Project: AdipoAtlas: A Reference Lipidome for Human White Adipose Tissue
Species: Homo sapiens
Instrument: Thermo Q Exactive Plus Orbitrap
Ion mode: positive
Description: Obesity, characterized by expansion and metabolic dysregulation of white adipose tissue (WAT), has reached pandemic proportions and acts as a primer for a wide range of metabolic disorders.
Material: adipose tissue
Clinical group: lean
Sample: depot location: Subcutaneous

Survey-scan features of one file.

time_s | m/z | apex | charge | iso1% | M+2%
274 | 162.969 | 1.4e6 | - | - | -
274 | 214.095 | 3.9e5 | - | - | -
275 | 428.373 | 4.2e5 | - | - | -
275 | 176.023 | 2.8e6 | - | - | -
275 | 176.983 | 9.8e5 | - | - | -
275 | 207.186 | 6.3e5 | 1 | 21 | -
275 | 399.738 | 4.4e5 | - | - | -
275 | 202.073 | 3.4e5 | - | - | -
275 | 158.997 | 2.7e5 | - | - | -
276 | 159.016 | 7.6e5 | - | - | -
276 | 164.967 | 7.1e5 | - | - | -
276 | 297.942 | 4.7e5 | - | - | -
276 | 408.753 | 4.4e5 | 2 | 29 | -
276 | 160.970 | 4.3e5 | - | - | -
276 | 245.188 | 2.9e5 | - | - | -
276 | 649.774 | 2.6e5 | - | - | -
276 | 680.395 | 2.8e5 | - | - | -
276 | 165.965 | 2.7e5 | - | - | -
277 | 203.996 | 1.0e6 | - | - | -
277 | 199.006 | 3.2e5 | - | - | -
277 | 193.135 | 2.6e5 | - | - | -
277 | 322.956 | 5.1e5 | - | - | -
278 | 402.358 | 3.0e6 | 1 | 24 | -
278 | 640.463 | 3.8e5 | 1 | 36 | -
278 | 264.232 | 3.1e5 | - | - | -
278 | 202.000 | 1.1e6 | - | - | -
278 | 315.964 | 7.7e5 | - | - | -
279 | 162.005 | 4.1e5 | - | - | -
279 | 510.302 | 4.8e5 | - | - | -
280 | 216.096 | 3.9e5 | - | - | -
280 | 163.098 | 3.4e5 | - | - | -
280 | 214.085 | 4.1e5 | - | - | -
281 | 326.181 | 3.9e5 | - | - | -
281 | 151.098 | 3.9e5 | - | - | -
281 | 153.114 | 3.8e5 | - | - | -
282 | 200.005 | 2.8e6 | - | - | -
282 | 408.252 | 1.0e6 | - | - | -
282 | 204.994 | 5.8e5 | - | - | -
282 | 699.931 | 4.5e5 | - | - | -
282 | 760.505 | 3.9e5 | 2 | 80 | -
282 | 282.191 | 6.4e5 | 1 | 17 | -
282 | 374.327 | 2.9e5 | - | - | -
283 | 201.072 | 2.3e6 | - | - | -
283 | 214.095 | 4.7e5 | - | - | -
283 | 218.010 | 4.2e5 | - | - | -
283 | 232.120 | 4.0e5 | - | - | -
283 | 176.989 | 3.1e5 | - | - | -
283 | 199.144 | 2.5e5 | - | - | -
284 | 158.973 | 3.1e6 | - | - | -
284 | 612.432 | 9.2e5 | 1 | 38 | -
285 | 785.493 | 3.0e5 | - | - | -
285 | 323.040 | 2.6e5 | - | - | -
286 | 161.968 | 1.5e6 | - | - | -
286 | 160.973 | 4.7e5 | - | - | -
286 | 163.969 | 3.6e5 | - | - | -
286 | 214.084 | 5.4e5 | - | - | -
286 | 179.978 | 4.4e5 | - | - | -
286 | 163.967 | 2.7e5 | - | - | -
287 | 445.750 | 7.1e5 | 2 | 54 | -
287 | 700.432 | 3.5e5 | 2 | 65 | -
288 | 455.260 | 1.9e6 | 1 | 21 | -
288 | 515.293 | 8.9e5 | 1 | 22 | -
288 | 200.042 | 5.9e5 | - | - | -
288 | 532.315 | 4.6e5 | - | - | -
288 | 664.115 | 2.7e5 | - | - | -
288 | 202.994 | 2.3e6 | - | - | -
288 | 403.740 | 5.7e5 | 2 | 46 | -
288 | 214.095 | 3.2e5 | - | - | -
289 | 392.749 | 9.1e5 | 2 | 36 | -
289 | 784.490 | 7.0e5 | - | - | -
289 | 747.497 | 5.9e5 | - | - | -
289 | 434.759 | 5.1e5 | 2 | 51 | -
289 | 868.511 | 4.7e5 | 1 | 44 | -
289 | 184.003 | 4.6e5 | - | - | -
289 | 236.201 | 3.6e5 | - | - | -
289 | 240.066 | 2.6e5 | - | - | -
289 | 537.275 | 6.1e5 | 1 | 31 | 24
289 | 185.059 | 5.7e5 | - | - | -
290 | 702.408 | 3.1e5 | 1 | 43 | -
290 | 176.023 | 3.0e6 | 1 | 6 | -
290 | 217.050 | 2.2e6 | - | - | -
290 | 279.932 | 3.4e5 | - | - | -
290 | 183.076 | 3.0e5 | - | - | -
290 | 217.012 | 2.8e5 | - | - | -
291 | 300.024 | 4.1e5 | - | - | -
291 | 257.259 | 3.1e5 | - | - | -
291 | 191.980 | 2.9e5 | - | - | -
291 | 748.501 | 2.6e5 | - | - | -
291 | 153.114 | 5.4e5 | - | - | -
291 | 214.084 | 5.1e5 | - | - | -
292 | 160.987 | 3.3e5 | - | - | -
293 | 245.188 | 2.0e6 | 2 | 31 | -
293 | 302.196 | 7.8e5 | 1 | 18 | -
293 | 489.369 | 2.6e5 | 1 | 37 | -
294 | 584.401 | 2.7e6 | 1 | 32 | 6
294 | 362.248 | 6.1e5 | - | - | -
294 | 734.485 | 5.3e5 | - | - | -
294 | 195.149 | 5.0e5 | - | - | -
294 | 589.356 | 4.6e5 | 1 | 45 | -
294 | 198.996 | 3.2e5 | - | - | -
